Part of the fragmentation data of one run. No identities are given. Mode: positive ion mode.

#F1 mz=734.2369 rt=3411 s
685.268 999
684.420 114
683.407 26
578.646 24
239.049 60
238.086 46
237.055 54
185.067 34
184.022 636

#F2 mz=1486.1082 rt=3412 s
1428.116 32
902.828 33
782.658 42
769.650 696
768.599 999
733.723 75
732.787 85
719.610 490
718.588 436
628.662 213
627.467 233
578.650 170
577.612 171
341.306 48

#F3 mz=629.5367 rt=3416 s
396.381 20
343.347 361
342.359 999
341.386 727
271.281 21
270.246 54
269.260 52
204.169 31
203.158 36

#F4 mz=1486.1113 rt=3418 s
1427.155 39
951.863 77
901.780 40
782.795 124
768.689 999
732.797 75
719.719 31
718.700 758
627.563 212
577.638 116

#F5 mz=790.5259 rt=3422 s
748.188 29
747.565 900
731.604 49
667.646 60
649.638 891
605.696 999
185.056 24
184.053 78

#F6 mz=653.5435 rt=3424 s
369.266 151
367.283 999
341.304 218
269.147 61
267.170 83
213.081 87
201.077 93
199.062 74
185.070 95
173.054 70
171.010 82
159.001 79
157.006 72
142.966 53

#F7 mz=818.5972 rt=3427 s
775.605 91
774.589 63
759.638 430
758.605 65
677.629 127
676.649 59
633.693 171
550.419 146
508.468 33
184.043 999

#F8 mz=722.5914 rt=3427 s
186.077 101
185.076 241
184.073 999
125.000 32

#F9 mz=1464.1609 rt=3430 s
1405.145 64
927.745 78
903.723 50
759.713 38
758.687 125
746.687 138
745.686 244
744.703 704
734.725 123
733.725 28
721.671 97
720.701 999
719.770 190
718.719 112

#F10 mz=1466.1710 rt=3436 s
1407.131 109
929.721 74
928.720 95
760.666 113
759.660 126
746.654 553
745.681 691
744.671 386
736.673 69
735.663 114
734.688 84
722.647 534
721.665 999
720.662 802

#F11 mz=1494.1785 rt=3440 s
1435.157 61
957.670 102
903.768 32
788.657 155
776.695 32
775.663 57
774.631 756
749.695 26
748.656 61
747.674 74
746.690 59
734.674 122
720.665 999
719.752 65

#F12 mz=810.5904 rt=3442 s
752.766 25
751.604 320
750.623 733
749.792 86
648.715 88
632.819 20
630.741 202
627.675 59
626.618 125
625.615 56
185.008 30
184.024 999

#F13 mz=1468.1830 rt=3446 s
1409.199 126
930.772 83
762.782 93
761.729 158
760.714 90
748.710 551
747.717 999
746.731 564
736.730 84
735.720 142
734.722 93
722.673 544
721.695 925
720.735 552

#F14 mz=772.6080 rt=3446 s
772.604 47
502.151 21
392.150 24
186.077 68
185.077 226
184.073 999
175.090 26
111.098 21

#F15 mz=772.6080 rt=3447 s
729.639 63
713.609 35
712.603 150
711.659 32
507.418 23
506.435 30
505.405 64
504.380 36
185.994 33
184.990 194
183.996 999

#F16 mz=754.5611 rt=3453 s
736.601 373
735.601 60
711.506 207
695.483 110
613.583 194
391.306 398
390.307 488
389.305 253
366.256 512
365.240 999
364.260 804
267.255 39
266.229 37

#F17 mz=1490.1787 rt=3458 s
1431.060 47
929.680 46
927.718 77
770.729 33
760.672 113
758.637 116
746.603 999
744.627 631
720.640 40

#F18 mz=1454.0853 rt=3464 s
975.832 147
925.936 139
924.934 100
753.626 999
752.672 985
752.048 106
703.616 267
702.552 296
612.598 116
611.609 89
390.311 157
389.361 234
365.273 130
364.279 470

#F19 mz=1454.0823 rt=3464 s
974.844 111
924.767 127
776.609 23
752.541 999
734.619 41
702.573 276
611.598 94
561.602 45
390.269 28
389.309 161
364.281 267
339.273 29

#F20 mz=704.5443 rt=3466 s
686.636 294
685.631 113
563.615 37
392.314 41
391.307 62
390.295 43
366.298 509
365.311 999
364.302 728
341.317 185
340.322 301
339.328 183

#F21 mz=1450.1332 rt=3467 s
749.219 22
748.603 823
747.625 999
746.637 546
745.924 38
744.500 21
718.699 34

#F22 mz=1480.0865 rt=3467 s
1421.243 58
943.742 55
917.769 72
778.740 63
774.758 52
761.714 79
760.641 360
748.679 317
747.676 414
746.663 999
734.667 600
733.656 184
732.700 114
720.677 340

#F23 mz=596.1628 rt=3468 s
418.995 49
415.036 92
400.984 244
355.069 999
344.976 50
326.965 69
299.061 153
285.009 346
281.050 338
266.999 330
239.095 96
221.084 503
149.045 199
147.065 116

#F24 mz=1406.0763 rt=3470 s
926.863 308
925.886 269
924.854 95
704.604 571
703.622 999
702.645 732
685.687 59
563.606 96
562.593 136
561.607 104
365.259 237
364.246 416
340.294 101
339.278 156

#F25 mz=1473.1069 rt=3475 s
1456.320 239
1186.126 118
994.930 304
994.137 244
772.565 666
771.699 999
770.726 630
746.491 148
744.706 176
672.383 180
631.770 538
630.653 825
629.663 829
419.089 148

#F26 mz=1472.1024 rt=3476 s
1453.765 74
1411.001 71
1133.712 37
992.761 141
911.684 77
910.639 35
849.465 46
847.673 30
770.725 935
769.685 155
767.582 34
702.609 129
629.678 999
339.293 39

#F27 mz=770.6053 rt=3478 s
711.610 70
710.625 192
630.251 24
629.637 999
504.426 21
184.029 355

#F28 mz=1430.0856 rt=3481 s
950.734 418
728.524 999
710.573 40
702.548 583
684.616 28
587.543 137
561.522 87
462.284 32
390.250 344
364.235 166
339.262 187

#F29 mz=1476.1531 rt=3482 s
1417.204 234
996.141 102
854.780 95
786.861 92
774.606 168
773.798 323
772.761 555
758.879 327
747.749 107
746.706 988
744.604 999
732.672 671
731.774 108
704.704 106

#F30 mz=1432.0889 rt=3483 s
952.824 410
951.845 385
730.586 600
729.583 999
728.563 731
704.586 499
703.601 683
702.548 436
563.546 211
391.300 274
390.269 533
364.213 254
340.281 174
339.250 240

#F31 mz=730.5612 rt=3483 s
730.571 54
712.561 30
392.283 102
391.278 135
390.275 84
350.902 21
341.295 598
340.292 999
339.288 675
293.303 46
292.297 25
266.283 46
237.080 31
184.073 619

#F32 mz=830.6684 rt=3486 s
813.783 88
812.682 334
787.615 87
774.099 73
772.638 172
771.514 999
742.781 72
707.593 74
689.713 123
668.886 70
647.685 82
645.677 807
631.609 854
184.010 480

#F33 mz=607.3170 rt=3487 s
551.327 775
550.336 794
495.227 405
494.250 746
337.192 308
336.179 579
335.180 352
298.111 380
297.108 359
281.097 279
280.089 956
279.082 999
241.016 351
223.024 285

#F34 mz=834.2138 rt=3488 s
817.145 244
815.990 50
785.258 24
776.602 25
775.621 999
774.686 121
773.793 23
747.588 94
727.080 32
711.208 29
651.578 289
649.672 46
355.071 23
183.998 210

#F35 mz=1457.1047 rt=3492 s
977.897 287
976.897 166
754.655 81
753.661 110
752.586 111
729.627 803
728.640 999
704.654 72
588.639 98
587.627 139
563.628 74
391.298 144
390.304 445
339.293 140

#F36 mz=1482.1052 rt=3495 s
1423.307 54
945.754 88
776.760 195
764.694 62
763.730 102
762.621 786
748.730 82
747.700 168
746.719 85
736.734 76
735.743 138
734.786 153
720.689 999
719.888 75

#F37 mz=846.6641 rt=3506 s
828.761 35
789.446 28
788.669 999
787.637 725
786.638 104
705.744 110
661.672 257
660.631 22
552.466 34
283.319 22
184.001 312

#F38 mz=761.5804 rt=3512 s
320.334 28
296.293 38
295.300 107
294.296 354
185.000 113
183.990 999

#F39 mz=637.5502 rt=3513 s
619.617 269
601.599 24
581.286 149
563.643 26
333.310 37
313.217 26
311.227 70
307.259 999
305.290 61
293.305 25
289.249 52
213.086 24
199.052 28
173.057 21

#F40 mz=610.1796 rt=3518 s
418.994 32
415.036 106
400.984 167
355.069 999
344.976 27
326.965 35
299.061 104
285.009 165
281.051 228
266.999 156
239.095 70
221.084 340
149.045 123
147.065 69

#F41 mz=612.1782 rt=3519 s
417.034 133
402.982 134
357.067 999
356.070 439
355.069 648
299.061 72
283.048 123
282.051 76
281.051 158
266.999 83
223.080 122
222.085 89
221.084 303
149.045 117

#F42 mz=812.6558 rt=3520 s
752.526 25
629.537 97
628.534 135
627.531 27
607.555 71
606.552 104
605.549 27
207.998 23
185.076 75
184.073 999
147.985 24
146.981 355
124.999 39

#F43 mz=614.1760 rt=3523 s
404.980 149
402.982 125
359.065 565
358.067 506
357.067 999
356.070 315
355.069 233
287.006 164
283.048 247
268.996 164
223.080 252
222.085 147
221.084 242
149.045 165

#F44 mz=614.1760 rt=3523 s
597.092 45
581.174 98
375.115 29
373.176 50
359.071 665
358.085 458
357.094 999
356.102 286
355.108 175
284.039 29
283.055 53
269.069 38
223.037 38
221.126 35

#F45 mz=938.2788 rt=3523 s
568.602 67
429.086 107
359.027 268
355.069 999
341.017 548
299.060 164
285.009 268
281.050 387
266.998 269
237.079 633
225.043 88
223.063 126
221.084 94
149.044 127

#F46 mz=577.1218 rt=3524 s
418.994 119
415.036 162
400.983 681
355.069 425
344.975 124
326.964 171
299.061 258
285.009 257
281.050 560
266.998 234
239.094 210
221.084 999
149.044 518
147.065 360

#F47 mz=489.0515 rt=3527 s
418.994 198
400.983 999
149.044 202
147.065 130

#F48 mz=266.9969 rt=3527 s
266.999 999
250.967 18
224.979 22
223.978 6

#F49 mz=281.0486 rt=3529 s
266.963 38
265.010 45
264.304 337
263.243 999
246.226 235
221.241 85
203.198 49
198.235 30
189.197 32
184.236 33
183.120 29
179.195 91
167.151 31
151.095 36

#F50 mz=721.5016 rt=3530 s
663.529 85
598.712 30
597.518 49
581.700 112
580.587 108
579.575 26
575.689 28
364.298 32
186.025 21
184.998 187
183.965 999

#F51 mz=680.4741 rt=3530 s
663.440 999
624.489 42

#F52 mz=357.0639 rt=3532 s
357.067 999
341.035 28
340.037 18
287.006 427
286.009 280
285.009 195
270.973 15
269.977 10
268.995 416
267.999 274
266.999 189
91.057 11

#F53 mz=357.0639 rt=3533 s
341.062 84
287.030 186
286.021 55
285.006 48
271.064 59
269.944 30
268.999 999
267.996 301
267.008 276

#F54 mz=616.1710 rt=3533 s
599.158 43
583.140 104
375.083 48
374.139 28
361.077 300
360.057 348
359.079 999
358.069 462
357.084 459
356.090 84
355.073 31
284.996 41
283.086 36
223.033 44

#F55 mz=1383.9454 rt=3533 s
1366.111 999
1365.312 498
1307.314 289
1276.222 151
1261.142 151
1243.240 353
1036.722 141
817.734 188
816.827 666
815.748 245
814.546 250
790.714 253
625.366 194
598.469 231

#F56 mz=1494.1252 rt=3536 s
1352.712 24
748.671 368
747.621 872
746.531 345
607.586 516
606.600 999
605.598 705

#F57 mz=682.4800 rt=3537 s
665.497 999
664.521 443
626.448 54
595.052 54
584.627 151
535.532 70
461.072 75
411.377 114
371.349 61
349.361 61
311.314 399
297.318 262
283.205 135
261.184 54

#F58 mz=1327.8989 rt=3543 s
665.549 456
664.562 999
663.530 571
609.503 133
608.507 324
607.476 226
553.435 84
552.471 189
551.381 177
497.391 67
496.310 249
495.335 250
440.292 60
439.268 66

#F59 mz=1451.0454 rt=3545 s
1391.955 298
789.479 458
787.588 353
750.736 374
749.861 383
748.747 395
747.743 978
746.694 425
706.744 651
705.771 733
704.746 482
607.700 431
606.768 999
564.829 463

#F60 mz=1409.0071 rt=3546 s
1393.928 853
1335.941 999
1319.376 782
1269.579 699
1268.102 666
1180.958 515
1116.259 720
1039.927 614
931.645 538
836.583 510
815.049 516
605.711 665
579.529 628
575.709 691

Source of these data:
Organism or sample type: Homo sapiens
Acquired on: LTQ Orbitrap Velos
Preparation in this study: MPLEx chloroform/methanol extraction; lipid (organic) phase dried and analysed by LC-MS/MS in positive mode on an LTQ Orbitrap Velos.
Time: 7 hours
Material: Calu-3 2B4 cells
Treatment: mock infection
Method: lipidomics, positive mode
Title: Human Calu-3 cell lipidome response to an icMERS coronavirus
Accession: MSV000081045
